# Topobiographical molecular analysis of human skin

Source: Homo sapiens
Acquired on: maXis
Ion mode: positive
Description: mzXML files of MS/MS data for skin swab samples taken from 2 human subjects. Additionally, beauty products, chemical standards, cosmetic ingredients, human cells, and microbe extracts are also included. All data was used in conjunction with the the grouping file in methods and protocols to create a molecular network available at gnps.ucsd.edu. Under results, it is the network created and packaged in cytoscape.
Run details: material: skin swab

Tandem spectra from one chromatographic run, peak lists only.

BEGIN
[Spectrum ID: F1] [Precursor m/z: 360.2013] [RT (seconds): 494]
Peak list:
peak 163.0749 I=999
peak 105.0334 I=379
peak 164.0781 I=118
peak 177.1578 I=58
peak 323.7744 I=55
peak 85.0148 I=50
peak 341.2325 I=50
END

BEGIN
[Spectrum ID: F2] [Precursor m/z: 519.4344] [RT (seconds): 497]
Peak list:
peak 510.8934 I=999
peak 513.3719 I=516
peak 511.3949 I=493
peak 173.1533 I=356
peak 513.8721 I=173
peak 511.8958 I=169
peak 514.3779 I=164
peak 356.7790 I=150
peak 328.2800 I=137
peak 415.8111 I=123
peak 270.2211 I=119
peak 299.2495 I=119
peak 301.2240 I=119
peak 502.3690 I=119
END

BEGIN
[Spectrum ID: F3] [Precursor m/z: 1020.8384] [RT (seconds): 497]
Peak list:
peak 1003.7372 I=999
peak 173.1541 I=934
peak 231.1952 I=673
peak 217.1751 I=521
peak 272.1761 I=500
peak 101.0966 I=478
peak 334.2651 I=478
peak 889.1451 I=478
peak 115.1089 I=456
peak 233.1754 I=456
peak 924.4664 I=456
peak 237.9999 I=434
peak 427.1949 I=434
peak 644.4624 I=434
END

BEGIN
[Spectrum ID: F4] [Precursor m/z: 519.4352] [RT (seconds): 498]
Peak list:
peak 510.8925 I=999
peak 511.3937 I=613
peak 513.3680 I=352
peak 173.1519 I=258
peak 115.1124 I=255
peak 385.8049 I=220
peak 511.8961 I=212
peak 513.8724 I=209
peak 269.7230 I=183
peak 117.0903 I=140
peak 233.1732 I=140
peak 289.2397 I=135
peak 327.7603 I=126
peak 231.1988 I=123
END

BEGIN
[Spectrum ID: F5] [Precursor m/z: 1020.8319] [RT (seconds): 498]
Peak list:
peak 231.1976 I=999
peak 173.1550 I=804
peak 415.9936 I=521
peak 1003.7723 I=521
peak 163.1437 I=500
peak 919.6127 I=478
peak 241.1047 I=456
peak 313.1737 I=456
peak 904.1653 I=456
peak 290.2453 I=434
peak 521.4135 I=434
peak 989.1594 I=434
peak 552.3674 I=413
peak 593.9224 I=413
END

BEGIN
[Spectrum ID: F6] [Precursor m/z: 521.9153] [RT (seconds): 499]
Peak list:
peak 519.4081 I=999
peak 511.3920 I=887
peak 510.8930 I=861
peak 513.3742 I=815
peak 519.9094 I=611
peak 173.1535 I=585
peak 117.0895 I=355
peak 231.1978 I=309
peak 330.2368 I=309
peak 115.1105 I=296
peak 386.3047 I=296
peak 511.8880 I=296
peak 513.8726 I=289
peak 514.3735 I=276
END

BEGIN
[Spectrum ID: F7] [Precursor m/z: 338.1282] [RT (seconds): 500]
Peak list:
peak 266.1711 I=999
peak 270.8591 I=759
END

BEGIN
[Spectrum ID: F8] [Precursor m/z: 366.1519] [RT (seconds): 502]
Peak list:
peak 123.0412 I=999
peak 243.0933 I=999
peak 145.9577 I=769
peak 197.0607 I=769
peak 249.0632 I=730
END

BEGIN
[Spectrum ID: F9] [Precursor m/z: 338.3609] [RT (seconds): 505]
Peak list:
peak 321.3130 I=999
peak 303.3049 I=816
peak 322.3158 I=774
peak 121.0999 I=577
peak 142.1208 I=535
peak 212.2024 I=507
peak 233.2238 I=507
peak 112.1204 I=492
peak 184.1720 I=492
peak 240.2321 I=450
peak 237.2202 I=408
peak 198.1878 I=394
peak 127.1413 I=380
peak 156.1481 I=380
END

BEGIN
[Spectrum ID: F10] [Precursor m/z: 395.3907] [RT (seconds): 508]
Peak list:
peak 145.1022 I=999
peak 255.2063 I=999
peak 161.1337 I=595
peak 177.0944 I=595
peak 289.2945 I=595
peak 297.2668 I=595
peak 195.1313 I=547
peak 247.2466 I=547
peak 139.1466 I=523
peak 202.1672 I=523
peak 337.2670 I=523
peak 107.9661 I=500
peak 141.1178 I=500
peak 201.1649 I=500
END

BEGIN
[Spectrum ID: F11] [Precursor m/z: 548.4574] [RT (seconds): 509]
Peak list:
peak 539.9141 I=999
peak 540.4152 I=758
peak 173.1538 I=298
peak 540.9140 I=293
peak 115.1119 I=256
peak 542.3912 I=252
peak 231.1954 I=161
peak 214.1549 I=102
peak 269.7232 I=91
peak 543.3874 I=87
peak 356.7812 I=83
peak 174.1536 I=78
peak 330.2315 I=78
peak 299.2446 I=74
END

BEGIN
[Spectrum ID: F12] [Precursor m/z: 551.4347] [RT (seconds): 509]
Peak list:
peak 548.4284 I=999
peak 540.4138 I=766
peak 548.9271 I=689
peak 542.3917 I=673
peak 549.4336 I=632
peak 539.9141 I=616
peak 542.8964 I=564
peak 173.1552 I=476
peak 298.7387 I=368
peak 243.1748 I=321
peak 233.1765 I=285
peak 541.4307 I=285
peak 261.2091 I=264
peak 543.3929 I=264
END

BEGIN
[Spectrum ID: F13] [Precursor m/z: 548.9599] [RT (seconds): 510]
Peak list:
peak 539.9130 I=999
peak 540.4148 I=720
peak 542.3886 I=523
peak 540.9147 I=384
peak 298.7381 I=343
peak 173.1519 I=282
peak 269.7224 I=279
peak 542.8912 I=279
peak 231.1936 I=268
peak 115.1124 I=265
peak 233.1745 I=180
peak 277.2144 I=129
peak 327.7599 I=99
peak 185.1369 I=95
END

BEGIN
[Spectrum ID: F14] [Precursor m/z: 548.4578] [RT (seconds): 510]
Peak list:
peak 539.9108 I=999
peak 540.4137 I=690
peak 173.1523 I=400
peak 542.8907 I=260
peak 540.9146 I=248
peak 269.7192 I=233
peak 542.3892 I=229
peak 298.7373 I=189
peak 546.5374 I=162
peak 541.4198 I=156
peak 117.0907 I=152
peak 231.1979 I=116
peak 174.1561 I=97
peak 243.1759 I=83
END

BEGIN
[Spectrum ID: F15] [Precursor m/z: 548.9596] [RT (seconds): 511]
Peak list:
peak 539.9136 I=999
peak 540.4173 I=417
peak 542.3881 I=402
peak 173.1536 I=326
peak 115.1116 I=319
peak 546.5439 I=307
peak 543.3969 I=225
peak 301.2224 I=212
peak 540.9152 I=196
peak 269.7220 I=180
peak 231.1946 I=174
peak 542.8909 I=171
peak 117.0906 I=133
peak 233.1762 I=130
END

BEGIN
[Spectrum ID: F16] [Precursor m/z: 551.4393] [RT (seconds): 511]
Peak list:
peak 548.9272 I=999
peak 540.4135 I=711
peak 542.8936 I=677
peak 548.4259 I=639
peak 539.9139 I=579
peak 549.4304 I=554
peak 542.3914 I=517
peak 173.1538 I=504
peak 540.9186 I=423
peak 117.0910 I=344
peak 115.1111 I=326
peak 298.7391 I=210
peak 272.1951 I=200
peak 214.1542 I=172
END

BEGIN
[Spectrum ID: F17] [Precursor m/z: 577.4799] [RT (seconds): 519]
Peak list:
peak 568.9360 I=999
peak 569.9442 I=375
peak 569.4362 I=338
peak 173.1541 I=319
peak 571.4152 I=305
peak 115.1129 I=206
peak 270.2151 I=169
peak 299.2461 I=146
peak 269.7188 I=123
peak 234.1784 I=103
peak 241.1943 I=100
peak 299.7470 I=96
peak 243.1765 I=93
peak 574.4777 I=93
END

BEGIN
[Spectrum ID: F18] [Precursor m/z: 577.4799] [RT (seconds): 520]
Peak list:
peak 568.9332 I=999
peak 569.4331 I=854
peak 173.1539 I=302
peak 571.4122 I=295
peak 569.9399 I=232
peak 115.1110 I=223
peak 571.9162 I=182
peak 117.0917 I=179
peak 570.4345 I=131
peak 272.1991 I=111
peak 572.4196 I=104
peak 232.1998 I=97
peak 327.7605 I=97
peak 301.2047 I=94
END

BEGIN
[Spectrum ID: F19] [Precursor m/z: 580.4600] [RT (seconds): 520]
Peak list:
peak 577.4483 I=999
peak 577.9481 I=829
peak 568.9340 I=656
peak 569.4369 I=580
peak 173.1539 I=382
peak 578.4513 I=374
peak 571.4156 I=269
peak 578.9483 I=269
peak 233.1731 I=186
peak 569.9396 I=173
peak 289.2353 I=167
peak 117.0905 I=159
peak 243.1729 I=146
peak 231.1953 I=144
END

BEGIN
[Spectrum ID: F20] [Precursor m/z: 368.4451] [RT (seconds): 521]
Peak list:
peak 366.1376 I=999
peak 216.9231 I=196
peak 365.1307 I=196
peak 141.1123 I=184
peak 184.8853 I=165
peak 105.0831 I=135
peak 293.1744 I=129
peak 97.0969 I=123
peak 214.9644 I=116
peak 311.2134 I=116
END

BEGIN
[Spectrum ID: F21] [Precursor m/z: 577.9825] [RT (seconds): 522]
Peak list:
peak 568.9319 I=999
peak 569.4354 I=861
peak 569.9361 I=421
peak 269.7189 I=405
peak 173.1536 I=386
peak 571.4122 I=316
peak 298.7397 I=251
peak 115.1114 I=243
peak 570.4498 I=230
peak 327.7656 I=224
peak 117.0910 I=197
peak 231.1945 I=170
peak 571.9147 I=132
peak 270.2237 I=127
END

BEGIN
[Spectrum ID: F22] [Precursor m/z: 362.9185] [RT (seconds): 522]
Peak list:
peak 163.0769 I=999
peak 164.0803 I=820
peak 243.0969 I=761
peak 240.9781 I=297
peak 361.2396 I=285
peak 105.0324 I=274
peak 158.9755 I=250
peak 107.9702 I=238
peak 273.2431 I=238
peak 361.1448 I=214
peak 192.9468 I=202
END

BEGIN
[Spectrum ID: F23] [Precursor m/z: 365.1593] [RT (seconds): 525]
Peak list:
peak 226.9483 I=999
peak 107.9682 I=899
peak 135.0093 I=524
peak 141.1107 I=474
peak 334.3087 I=474
END

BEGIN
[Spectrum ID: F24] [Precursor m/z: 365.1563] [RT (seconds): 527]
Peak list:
peak 243.0984 I=999
peak 227.9557 I=726
peak 347.2786 I=726
peak 363.2581 I=696
peak 336.8908 I=636
peak 329.1522 I=605
peak 356.1825 I=575
END

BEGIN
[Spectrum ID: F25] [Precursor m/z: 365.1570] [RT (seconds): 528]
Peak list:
peak 243.0959 I=999
peak 151.0990 I=758
peak 107.9671 I=723
peak 107.0405 I=689
peak 158.9655 I=689
peak 297.0302 I=689
peak 90.9764 I=654
peak 282.9571 I=654
END

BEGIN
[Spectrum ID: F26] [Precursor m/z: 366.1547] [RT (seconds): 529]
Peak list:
peak 305.1265 I=999
peak 181.1279 I=749
peak 217.0372 I=678
peak 243.0907 I=535
peak 347.2793 I=464
END

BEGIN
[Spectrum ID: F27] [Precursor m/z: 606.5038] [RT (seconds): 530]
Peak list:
peak 598.4515 I=999
peak 597.9575 I=829
peak 598.9587 I=806
peak 600.4281 I=443
peak 603.4105 I=352
peak 173.1538 I=318
peak 233.1711 I=318
peak 101.0985 I=307
peak 283.2782 I=307
peak 232.1139 I=295
peak 270.2213 I=295
peak 327.7576 I=295
peak 117.0910 I=284
peak 122.0287 I=284
END

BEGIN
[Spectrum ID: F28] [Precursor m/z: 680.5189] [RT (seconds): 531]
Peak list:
peak 663.4514 I=999
peak 664.4557 I=723
peak 383.1411 I=555
peak 439.2006 I=553
peak 327.0787 I=369
peak 495.2647 I=275
peak 607.3878 I=190
peak 365.1380 I=156
peak 440.2017 I=156
peak 496.2744 I=137
peak 366.1389 I=115
peak 384.1455 I=115
peak 665.4630 I=100
peak 666.4653 I=87
END

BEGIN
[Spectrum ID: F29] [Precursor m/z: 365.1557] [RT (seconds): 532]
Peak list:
peak 243.1036 I=999
peak 277.9265 I=727
peak 224.9133 I=696
peak 344.1846 I=696
peak 106.0350 I=666
peak 247.1715 I=636
peak 285.2758 I=605
peak 151.0972 I=545
END

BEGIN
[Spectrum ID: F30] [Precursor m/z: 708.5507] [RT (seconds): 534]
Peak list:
peak 663.4525 I=999
peak 439.2037 I=601
peak 383.1400 I=533
peak 664.4611 I=460
peak 495.2701 I=338
peak 327.0779 I=274
peak 665.4634 I=243
peak 440.2078 I=141
peak 365.1349 I=125
peak 366.1355 I=86
peak 441.2087 I=86
peak 384.1450 I=84
peak 706.6212 I=81
peak 496.2746 I=79
END

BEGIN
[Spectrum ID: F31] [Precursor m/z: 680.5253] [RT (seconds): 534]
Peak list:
peak 663.4566 I=999
peak 383.1433 I=618
peak 664.4581 I=449
peak 439.2035 I=399
peak 327.0757 I=348
peak 440.2067 I=298
peak 607.3926 I=265
peak 384.1461 I=240
peak 495.2658 I=232
peak 365.1346 I=199
peak 665.4637 I=197
peak 251.0466 I=121
peak 608.3942 I=119
peak 328.0827 I=116
END

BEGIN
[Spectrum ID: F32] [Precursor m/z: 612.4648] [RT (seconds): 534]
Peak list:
peak 609.4480 I=999
peak 609.9481 I=782
peak 608.9442 I=622
peak 610.4514 I=282
peak 600.4443 I=141
peak 272.1951 I=133
peak 243.1721 I=105
peak 600.9278 I=93
peak 371.2422 I=79
peak 173.1546 I=77
peak 301.2220 I=74
peak 601.4348 I=74
peak 295.2274 I=70
peak 115.1087 I=68
END

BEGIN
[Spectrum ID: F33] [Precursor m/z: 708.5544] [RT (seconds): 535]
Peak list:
peak 663.4539 I=999
peak 439.2029 I=586
peak 664.4538 I=496
peak 383.1397 I=417
peak 327.0753 I=334
peak 495.2666 I=246
peak 665.4608 I=198
peak 440.2073 I=144
peak 251.0424 I=138
peak 365.1357 I=127
peak 607.3864 I=98
peak 496.2720 I=83
peak 328.0820 I=77
peak 309.2769 I=75
END

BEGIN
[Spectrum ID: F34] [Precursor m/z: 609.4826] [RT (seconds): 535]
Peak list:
peak 606.4675 I=999
peak 606.9681 I=840
peak 607.4724 I=500
peak 598.4581 I=316
peak 597.9545 I=259
peak 600.4342 I=197
peak 600.9370 I=179
peak 598.9572 I=177
peak 173.1523 I=159
peak 607.9728 I=110
peak 298.7394 I=107
peak 115.1116 I=98
peak 233.1712 I=97
peak 599.4576 I=92
END

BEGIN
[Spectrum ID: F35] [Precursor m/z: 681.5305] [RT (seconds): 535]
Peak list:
peak 663.4524 I=999
peak 551.3295 I=705
peak 664.4608 I=558
peak 495.2671 I=542
peak 552.3322 I=346
peak 608.3981 I=337
peak 607.3926 I=331
peak 365.1377 I=230
peak 665.4513 I=215
peak 496.2687 I=202
peak 439.1997 I=172
peak 337.1018 I=169
peak 447.9123 I=120
peak 366.1436 I=92
END

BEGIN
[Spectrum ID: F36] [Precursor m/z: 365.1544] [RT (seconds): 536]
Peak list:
peak 243.0990 I=999
peak 129.9875 I=864
peak 123.9381 I=621
peak 165.0794 I=594
peak 189.0938 I=567
peak 326.8982 I=540
peak 363.2135 I=540
peak 244.1034 I=513
peak 107.9670 I=486
END

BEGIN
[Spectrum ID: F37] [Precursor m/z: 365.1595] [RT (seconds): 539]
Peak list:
peak 158.9630 I=999
peak 105.0336 I=799
END

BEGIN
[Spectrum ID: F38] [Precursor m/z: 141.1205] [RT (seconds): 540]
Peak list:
peak 112.0863 I=999
peak 100.1135 I=244
peak 116.9717 I=233
peak 123.0572 I=222
peak 139.0531 I=200
END

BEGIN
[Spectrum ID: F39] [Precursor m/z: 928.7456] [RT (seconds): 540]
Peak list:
peak 227.2001 I=999
peak 228.2020 I=177
peak 298.7462 I=82
peak 552.8162 I=68
peak 368.7566 I=63
peak 362.8778 I=60
peak 567.3596 I=57
peak 267.1582 I=55
peak 576.6794 I=55
peak 761.3633 I=55
peak 925.6906 I=55
peak 504.4166 I=52
peak 793.5921 I=52
peak 926.2020 I=49
END

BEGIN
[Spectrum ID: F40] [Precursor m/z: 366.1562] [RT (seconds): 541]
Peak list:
peak 193.1977 I=999
peak 152.8688 I=839
peak 223.0329 I=839
END

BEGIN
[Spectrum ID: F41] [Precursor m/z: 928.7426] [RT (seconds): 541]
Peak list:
peak 227.2015 I=999
peak 228.2047 I=103
peak 926.2059 I=98
peak 927.2064 I=86
peak 918.5764 I=76
peak 173.1543 I=63
peak 504.8723 I=55
peak 385.8128 I=53
peak 927.1482 I=53
peak 177.1104 I=50
peak 413.8959 I=50
peak 875.2744 I=50
peak 912.6627 I=50
peak 95.0857 I=48
END

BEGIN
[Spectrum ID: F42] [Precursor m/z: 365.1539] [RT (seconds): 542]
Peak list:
peak 151.0961 I=999
peak 283.8644 I=684
peak 141.1100 I=605
peak 231.1701 I=579
peak 214.9615 I=552
peak 261.1835 I=552
peak 363.2491 I=552
peak 352.4069 I=500
END

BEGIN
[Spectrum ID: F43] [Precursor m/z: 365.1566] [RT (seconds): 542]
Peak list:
peak 107.9652 I=999
peak 321.2825 I=705
peak 289.2490 I=676
peak 348.3243 I=676
peak 272.8982 I=646
peak 324.1397 I=588
peak 180.0941 I=558
peak 181.9397 I=558
peak 184.8853 I=558
peak 300.8804 I=558
peak 243.0996 I=529
peak 129.9865 I=470
END

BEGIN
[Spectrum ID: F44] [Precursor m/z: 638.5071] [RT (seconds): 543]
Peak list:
peak 635.4874 I=999
peak 635.9920 I=549
peak 636.4928 I=307
peak 636.9963 I=291
peak 627.4836 I=262
peak 626.9724 I=206
peak 115.1118 I=96
peak 347.2798 I=96
peak 627.9719 I=96
peak 117.0906 I=83
peak 445.3115 I=83
peak 173.1543 I=76
peak 629.4468 I=76
peak 629.9562 I=76
END

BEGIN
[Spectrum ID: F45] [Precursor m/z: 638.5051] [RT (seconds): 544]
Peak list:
peak 635.9893 I=999
peak 635.4899 I=918
peak 636.4915 I=550
peak 627.4785 I=195
peak 626.9776 I=186
peak 636.9906 I=154
peak 173.1536 I=147
peak 627.9849 I=125
peak 629.4550 I=125
peak 115.1115 I=120
peak 629.9611 I=114
peak 117.0913 I=110
peak 231.1932 I=101
peak 356.7851 I=83
END

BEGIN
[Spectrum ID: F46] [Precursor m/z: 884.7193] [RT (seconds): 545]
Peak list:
peak 227.2002 I=999
peak 228.2029 I=164
peak 463.1112 I=84
peak 741.9479 I=74
peak 349.1858 I=71
peak 747.4385 I=71
peak 882.2855 I=71
peak 295.2581 I=68
peak 309.2735 I=65
peak 153.0852 I=62
peak 279.0978 I=59
peak 815.5114 I=59
peak 576.4937 I=56
peak 743.6141 I=50
END

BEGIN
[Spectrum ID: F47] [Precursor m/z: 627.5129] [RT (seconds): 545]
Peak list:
peak 173.1548 I=999
peak 117.0900 I=500
peak 624.5870 I=479
peak 321.3288 I=459
peak 115.1108 I=448
peak 347.2704 I=397
peak 272.1924 I=377
peak 175.1372 I=367
peak 289.2321 I=367
peak 617.4071 I=367
peak 356.7810 I=357
peak 624.4646 I=346
peak 231.1952 I=336
peak 193.1479 I=285
END

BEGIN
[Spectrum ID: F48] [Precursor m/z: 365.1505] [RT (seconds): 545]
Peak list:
peak 243.0987 I=999
peak 223.8948 I=892
peak 192.9380 I=820
peak 282.9573 I=784
peak 176.2066 I=713
peak 277.9365 I=713
peak 107.9662 I=678
peak 177.0574 I=678
END

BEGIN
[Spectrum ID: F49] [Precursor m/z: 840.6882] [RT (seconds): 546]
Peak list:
peak 227.2008 I=999
peak 228.2042 I=201
END

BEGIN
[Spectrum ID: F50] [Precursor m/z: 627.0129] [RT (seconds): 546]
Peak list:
peak 272.1967 I=999
peak 173.1518 I=967
peak 233.1762 I=717
peak 624.5815 I=684
peak 625.1211 I=575
peak 330.2343 I=565
peak 385.8010 I=478
peak 289.2349 I=467
peak 301.2198 I=456
peak 299.2435 I=434
peak 298.7419 I=402
peak 347.2808 I=348
peak 625.3066 I=348
peak 269.7159 I=337
END

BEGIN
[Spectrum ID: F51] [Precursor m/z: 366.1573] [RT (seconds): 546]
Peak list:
peak 243.1015 I=999
peak 229.0783 I=757
peak 214.9687 I=696
peak 179.0896 I=575
peak 151.0924 I=484
peak 184.8883 I=454
END

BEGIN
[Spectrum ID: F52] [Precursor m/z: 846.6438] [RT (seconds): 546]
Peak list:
peak 228.2003 I=999
peak 842.6396 I=565
peak 227.2012 I=529
peak 843.6464 I=434
peak 229.2110 I=404
peak 310.8839 I=220
peak 645.4213 I=213
peak 226.9454 I=184
peak 301.0805 I=184
peak 379.2954 I=184
peak 370.2316 I=169
peak 844.6478 I=162
peak 807.9890 I=154
peak 409.3337 I=147
END

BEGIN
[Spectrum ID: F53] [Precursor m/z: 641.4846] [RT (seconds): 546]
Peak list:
peak 638.4683 I=999
peak 637.9675 I=761
peak 638.9705 I=480
peak 639.4699 I=162
peak 115.1108 I=85
peak 629.4559 I=82
peak 639.9700 I=78
peak 272.6992 I=75
peak 629.9600 I=74
peak 173.1546 I=68
peak 214.1514 I=65
peak 185.1315 I=59
peak 255.2286 I=56
peak 621.4161 I=54
END

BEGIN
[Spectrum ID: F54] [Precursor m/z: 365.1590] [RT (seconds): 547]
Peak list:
peak 195.1033 I=999
peak 170.1964 I=884
peak 228.1837 I=845
peak 129.9974 I=807
peak 190.0791 I=807
peak 363.2447 I=807
peak 243.0985 I=768
peak 281.1738 I=768
peak 195.1227 I=730
END

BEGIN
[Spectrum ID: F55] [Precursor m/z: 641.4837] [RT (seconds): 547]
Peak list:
peak 637.9639 I=999
peak 638.4687 I=795
peak 638.9701 I=671
peak 639.4734 I=218
peak 173.1523 I=146
peak 629.9512 I=113
peak 639.9653 I=107
peak 272.1974 I=64
peak 214.1542 I=59
peak 629.4456 I=58
peak 301.2239 I=56
peak 505.3394 I=55
peak 630.4520 I=52
peak 231.1912 I=51
END

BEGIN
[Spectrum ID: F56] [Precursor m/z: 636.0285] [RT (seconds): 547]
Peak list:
peak 626.9761 I=999
peak 627.4747 I=656
peak 173.1541 I=479
peak 627.9808 I=351
peak 115.1110 I=268
peak 298.7404 I=244
peak 117.0903 I=193
peak 629.4558 I=187
peak 629.9571 I=177
peak 634.4868 I=177
peak 233.1720 I=172
peak 269.7207 I=159
peak 289.2366 I=148
peak 231.1951 I=143
END

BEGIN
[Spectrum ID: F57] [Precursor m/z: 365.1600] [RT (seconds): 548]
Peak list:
peak 197.9714 I=999
peak 265.1372 I=812
peak 112.0888 I=687
peak 226.9512 I=655
peak 145.0199 I=624
peak 158.9624 I=624
peak 141.1082 I=593
peak 179.0912 I=530
peak 243.0970 I=530
END

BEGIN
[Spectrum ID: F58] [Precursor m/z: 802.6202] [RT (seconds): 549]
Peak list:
peak 798.6202 I=999
peak 799.6248 I=736
peak 228.2034 I=609
peak 227.1987 I=390
peak 601.4001 I=361
peak 800.6388 I=180
peak 321.2761 I=132
peak 437.3635 I=127
peak 603.3984 I=127
peak 621.4398 I=127
peak 756.5269 I=127
peak 794.2866 I=122
peak 270.2216 I=117
peak 638.8095 I=117
END

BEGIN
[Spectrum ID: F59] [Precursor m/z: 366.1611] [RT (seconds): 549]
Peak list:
peak 151.1065 I=999
peak 243.1054 I=825
peak 321.1650 I=825
END

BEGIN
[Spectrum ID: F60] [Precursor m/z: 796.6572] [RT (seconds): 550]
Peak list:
peak 227.2002 I=999
peak 228.2027 I=224
END

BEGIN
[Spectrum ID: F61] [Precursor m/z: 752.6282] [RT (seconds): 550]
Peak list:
peak 227.2012 I=999
peak 228.2023 I=353
peak 750.6547 I=117
peak 323.2952 I=92
peak 283.2607 I=89
peak 416.0701 I=83
peak 255.2317 I=78
peak 449.0571 I=75
peak 557.3778 I=72
peak 180.0112 I=70
peak 269.2445 I=70
peak 439.9863 I=67
peak 640.4656 I=64
peak 750.2479 I=64
END

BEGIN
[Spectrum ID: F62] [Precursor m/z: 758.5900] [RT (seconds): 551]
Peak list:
peak 227.1990 I=999
peak 754.5914 I=739
peak 228.2071 I=721
peak 755.6002 I=530
peak 558.3613 I=374
peak 557.3570 I=321
peak 229.2095 I=304
peak 399.2757 I=226
peak 133.0918 I=217
peak 571.9003 I=217
peak 117.0921 I=200
peak 676.1500 I=191
peak 236.1692 I=183
peak 451.3438 I=174
END

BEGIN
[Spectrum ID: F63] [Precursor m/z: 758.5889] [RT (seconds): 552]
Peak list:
peak 755.5928 I=999
peak 754.5910 I=704
peak 227.1993 I=546
peak 229.2044 I=420
peak 228.2044 I=393
peak 557.3730 I=393
peak 756.6031 I=278
peak 255.0921 I=169
peak 531.3549 I=169
peak 558.3704 I=164
peak 424.9216 I=142
peak 158.1245 I=131
peak 306.7370 I=131
peak 559.3766 I=131
END

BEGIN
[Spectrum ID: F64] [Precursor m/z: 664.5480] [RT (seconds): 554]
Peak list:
peak 655.9976 I=999
peak 173.1528 I=809
peak 283.2677 I=809
peak 656.8315 I=650
peak 656.4913 I=618
peak 662.1442 I=587
peak 298.7462 I=460
peak 175.1355 I=396
peak 662.5728 I=396
peak 662.1796 I=381
peak 309.2723 I=365
peak 117.0904 I=349
peak 137.1058 I=349
peak 233.1681 I=349
END

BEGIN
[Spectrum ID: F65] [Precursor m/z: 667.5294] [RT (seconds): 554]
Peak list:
peak 664.5119 I=999
peak 665.0161 I=955
peak 665.5090 I=483
peak 283.2626 I=334
peak 656.4928 I=305
peak 655.9922 I=171
peak 666.0153 I=171
peak 173.1545 I=142
peak 175.1307 I=131
peak 657.9977 I=131
peak 231.1969 I=127
peak 311.2972 I=127
peak 272.7079 I=109
peak 658.9725 I=105
END

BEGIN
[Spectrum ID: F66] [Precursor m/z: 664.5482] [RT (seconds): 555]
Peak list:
peak 655.9988 I=999
peak 656.5042 I=757
peak 117.0886 I=737
peak 173.1512 I=505
peak 231.1884 I=495
peak 227.2003 I=464
peak 175.1290 I=414
peak 657.0010 I=313
peak 495.2694 I=303
peak 642.5012 I=303
peak 662.0088 I=283
peak 481.8696 I=263
peak 658.9784 I=252
peak 662.5364 I=242
END

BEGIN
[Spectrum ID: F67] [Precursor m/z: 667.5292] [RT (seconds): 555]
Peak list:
peak 664.5111 I=999
peak 665.0149 I=566
peak 665.5161 I=515
peak 666.0215 I=191
peak 655.9929 I=138
peak 311.2852 I=115
peak 659.4663 I=89
peak 233.1676 I=84
peak 657.4966 I=84
peak 227.1991 I=82
peak 656.9968 I=82
peak 232.1980 I=78
peak 174.1577 I=75
peak 656.5065 I=69
END

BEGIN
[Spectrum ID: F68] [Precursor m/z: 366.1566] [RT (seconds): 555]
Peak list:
peak 133.0828 I=999
peak 231.0584 I=959
peak 244.1026 I=880
peak 155.0868 I=839
peak 351.3181 I=799
peak 136.1089 I=759
peak 243.0960 I=759
peak 351.2295 I=759
END

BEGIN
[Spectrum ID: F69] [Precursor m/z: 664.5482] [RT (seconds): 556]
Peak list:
peak 655.9967 I=999
peak 173.1518 I=790
peak 656.5006 I=738
peak 115.1120 I=693
peak 117.0920 I=686
peak 658.4666 I=619
peak 656.9969 I=447
peak 175.1299 I=358
peak 231.1951 I=358
peak 233.1753 I=358
peak 657.4950 I=335
peak 356.7886 I=306
peak 174.1547 I=291
peak 232.2037 I=291
END

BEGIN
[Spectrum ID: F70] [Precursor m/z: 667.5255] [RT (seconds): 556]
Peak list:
peak 665.0110 I=999
peak 664.5089 I=843
peak 665.5114 I=482
peak 173.1533 I=214
peak 666.0159 I=181
peak 655.9968 I=168
peak 115.1115 I=129
peak 117.0900 I=119
peak 656.4977 I=115
peak 311.2960 I=100
peak 657.0006 I=91
peak 227.1987 I=61
peak 658.4776 I=56
peak 270.2248 I=54
END

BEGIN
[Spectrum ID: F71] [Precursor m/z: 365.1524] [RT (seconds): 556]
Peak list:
peak 316.1503 I=999
peak 105.0343 I=959
peak 347.2936 I=839
peak 129.9953 I=799
peak 243.0939 I=519
END

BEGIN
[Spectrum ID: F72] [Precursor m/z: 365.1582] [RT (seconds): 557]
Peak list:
peak 151.0929 I=999
peak 243.0950 I=999
peak 107.9653 I=967
peak 192.9406 I=902
peak 279.2039 I=838
peak 280.8974 I=773
peak 141.1129 I=676
peak 179.0842 I=644
peak 214.9627 I=644
peak 165.0844 I=612
END

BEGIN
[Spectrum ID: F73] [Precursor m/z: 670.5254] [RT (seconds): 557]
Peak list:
peak 666.9874 I=999
peak 667.4886 I=892
peak 667.9898 I=578
peak 668.4916 I=215
peak 115.1108 I=134
peak 668.9802 I=97
peak 658.9778 I=86
peak 185.1324 I=79
peak 173.1547 I=73
peak 233.1764 I=73
peak 668.6240 I=68
peak 228.2027 I=66
peak 243.1761 I=66
peak 658.4782 I=61
END

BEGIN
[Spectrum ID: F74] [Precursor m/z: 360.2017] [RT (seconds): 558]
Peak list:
peak 163.0753 I=999
peak 105.0333 I=191
peak 164.0771 I=159
peak 107.9643 I=87
peak 190.8999 I=47
peak 226.9605 I=45
peak 277.9201 I=45
peak 129.9999 I=42
peak 293.9513 I=42
peak 341.2845 I=42
peak 179.8835 I=40
END

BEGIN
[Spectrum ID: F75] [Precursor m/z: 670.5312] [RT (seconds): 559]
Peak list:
peak 666.9883 I=999
peak 214.1530 I=849
peak 667.4890 I=814
peak 173.1529 I=708
peak 667.9953 I=562
peak 301.2247 I=476
peak 243.1745 I=460
peak 115.1111 I=456
peak 272.1978 I=429
peak 668.4939 I=378
peak 185.1331 I=358
peak 231.1947 I=354
peak 228.2053 I=303
peak 666.5406 I=224
END

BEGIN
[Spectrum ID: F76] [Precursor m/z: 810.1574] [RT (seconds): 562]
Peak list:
peak 808.0799 I=999
peak 115.1115 I=978
peak 365.1400 I=799
peak 347.2850 I=619
peak 102.0665 I=559
peak 159.1387 I=519
peak 272.1895 I=519
peak 556.8415 I=519
peak 807.5722 I=519
peak 599.6928 I=500
peak 366.1347 I=479
peak 642.7682 I=439
peak 778.1818 I=439
peak 808.3060 I=439
END

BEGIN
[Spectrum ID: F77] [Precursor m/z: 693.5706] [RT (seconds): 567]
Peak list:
peak 173.1534 I=999
peak 685.5182 I=705
peak 691.4965 I=516
peak 685.0217 I=442
peak 115.1119 I=421
peak 233.1694 I=337
peak 309.2791 I=337
peak 311.2948 I=337
peak 117.0912 I=326
peak 690.7453 I=305
peak 269.7089 I=295
peak 281.2578 I=295
peak 283.2619 I=295
peak 417.2965 I=295
END

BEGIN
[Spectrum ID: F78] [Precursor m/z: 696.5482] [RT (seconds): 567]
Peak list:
peak 694.0349 I=999
peak 693.5320 I=721
peak 694.5368 I=268
peak 173.1528 I=169
peak 685.5118 I=140
peak 695.0355 I=138
peak 115.1117 I=115
peak 309.2816 I=103
peak 685.0275 I=101
peak 310.2785 I=95
peak 117.0880 I=82
peak 311.2923 I=76
peak 312.3006 I=72
peak 687.4964 I=72
END

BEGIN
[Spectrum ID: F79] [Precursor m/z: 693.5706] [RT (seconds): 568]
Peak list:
peak 173.1536 I=999
peak 685.5143 I=960
peak 115.1118 I=774
peak 117.0902 I=689
peak 685.0139 I=627
peak 269.7234 I=379
peak 309.2781 I=364
peak 175.1331 I=348
peak 691.5166 I=348
peak 686.0199 I=325
peak 174.1568 I=287
peak 691.4591 I=287
peak 233.1730 I=279
peak 231.1954 I=240
END

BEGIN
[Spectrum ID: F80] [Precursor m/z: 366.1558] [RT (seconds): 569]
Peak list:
peak 129.9872 I=999
peak 179.9527 I=862
peak 214.9629 I=862
peak 227.0443 I=862
peak 309.0463 I=862
END

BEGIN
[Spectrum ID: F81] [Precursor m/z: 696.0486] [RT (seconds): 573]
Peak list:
peak 173.1542 I=999
peak 231.1961 I=564
peak 269.7180 I=432
peak 693.5328 I=416
peak 233.1737 I=390
peak 694.0289 I=363
peak 115.1103 I=294
peak 214.1557 I=290
peak 243.1758 I=275
peak 405.3133 I=220
peak 272.1969 I=189
peak 289.2356 I=176
peak 685.0211 I=160
peak 298.7354 I=149
END

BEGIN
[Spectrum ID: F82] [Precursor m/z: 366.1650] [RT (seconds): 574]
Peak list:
peak 243.1001 I=999
peak 227.9018 I=618
peak 213.9264 I=571
peak 140.9643 I=523
peak 107.9660 I=500
peak 141.1154 I=476
peak 319.2740 I=476
peak 158.9806 I=452
END

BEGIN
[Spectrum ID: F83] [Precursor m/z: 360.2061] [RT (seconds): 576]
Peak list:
peak 163.0753 I=999
peak 105.0330 I=200
peak 107.9669 I=141
peak 164.0806 I=72
peak 165.0809 I=61
peak 129.9856 I=57
peak 225.1426 I=51
peak 358.1585 I=51
peak 155.1086 I=47
peak 192.9459 I=47
peak 190.9053 I=45
END

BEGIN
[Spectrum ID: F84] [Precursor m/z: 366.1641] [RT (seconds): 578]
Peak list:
peak 243.0996 I=999
peak 284.8264 I=827
peak 227.1790 I=758
peak 347.2824 I=723
peak 149.0993 I=689
peak 227.2000 I=689
peak 107.9683 I=620
END

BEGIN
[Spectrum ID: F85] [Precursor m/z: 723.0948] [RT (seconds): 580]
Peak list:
peak 721.3238 I=999
peak 715.0428 I=752
peak 117.0897 I=619
peak 721.5324 I=590
peak 115.1112 I=533
peak 685.4329 I=476
peak 686.4586 I=428
peak 173.1531 I=409
peak 716.5240 I=380
peak 714.5301 I=362
peak 231.1963 I=352
peak 720.8823 I=333
peak 719.4898 I=295
peak 174.1551 I=286
END

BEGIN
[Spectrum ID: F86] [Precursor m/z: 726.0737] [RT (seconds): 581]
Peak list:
peak 723.0515 I=999
peak 722.5515 I=700
peak 723.5587 I=503
peak 724.0619 I=419
peak 685.4382 I=186
peak 722.3249 I=168
peak 173.1520 I=150
peak 686.4397 I=139
peak 715.0516 I=135
peak 272.6949 I=124
peak 714.0391 I=113
peak 724.5500 I=113
peak 269.7187 I=95
peak 671.9852 I=91
END

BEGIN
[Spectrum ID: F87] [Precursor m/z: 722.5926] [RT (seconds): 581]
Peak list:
peak 173.1544 I=999
peak 685.4330 I=701
peak 714.0436 I=622
peak 115.1115 I=464
peak 117.0920 I=438
peak 174.1607 I=377
peak 233.1763 I=368
peak 686.4384 I=359
peak 714.5326 I=351
peak 407.3011 I=298
peak 715.2669 I=289
peak 369.2570 I=280
peak 175.1340 I=272
peak 720.4791 I=263
END

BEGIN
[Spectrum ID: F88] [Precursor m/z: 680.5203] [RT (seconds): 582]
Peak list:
peak 663.4531 I=999
peak 664.4556 I=690
peak 439.2059 I=501
peak 383.1375 I=432
peak 327.0760 I=343
peak 440.2023 I=235
peak 365.1335 I=200
peak 384.1411 I=172
peak 337.1023 I=157
peak 495.2645 I=155
peak 608.3886 I=149
peak 366.1352 I=146
peak 665.4684 I=129
peak 328.0778 I=120
END

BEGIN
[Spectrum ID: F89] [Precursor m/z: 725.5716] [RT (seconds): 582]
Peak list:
peak 722.5515 I=999
peak 723.0535 I=959
peak 723.5546 I=375
peak 685.4323 I=218
peak 686.4346 I=138
peak 173.1525 I=128
peak 356.7834 I=112
peak 231.1955 I=105
peak 233.1754 I=99
peak 117.0897 I=93
peak 714.0292 I=83
peak 724.0559 I=83
peak 115.1107 I=76
peak 722.0494 I=60
END

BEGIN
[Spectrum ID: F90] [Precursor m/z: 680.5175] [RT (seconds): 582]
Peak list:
peak 663.4509 I=999
peak 664.4580 I=659
peak 439.2051 I=361
peak 383.1414 I=352
peak 665.4590 I=295
peak 365.1330 I=198
peak 384.1456 I=196
peak 327.0773 I=192
peak 440.2078 I=176
peak 337.1053 I=144
peak 495.2662 I=144
peak 366.1372 I=108
peak 307.1101 I=99
peak 608.4016 I=90
END

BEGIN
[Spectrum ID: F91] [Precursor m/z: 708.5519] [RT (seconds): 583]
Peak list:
peak 383.1410 I=999
peak 439.2041 I=903
peak 663.4539 I=763
peak 495.2672 I=575
peak 365.1354 I=420
peak 327.0777 I=350
peak 664.4575 I=343
peak 251.0492 I=229
peak 227.2035 I=221
peak 496.2677 I=221
peak 607.3826 I=192
peak 440.2080 I=188
peak 384.1446 I=181
peak 366.1393 I=173
END
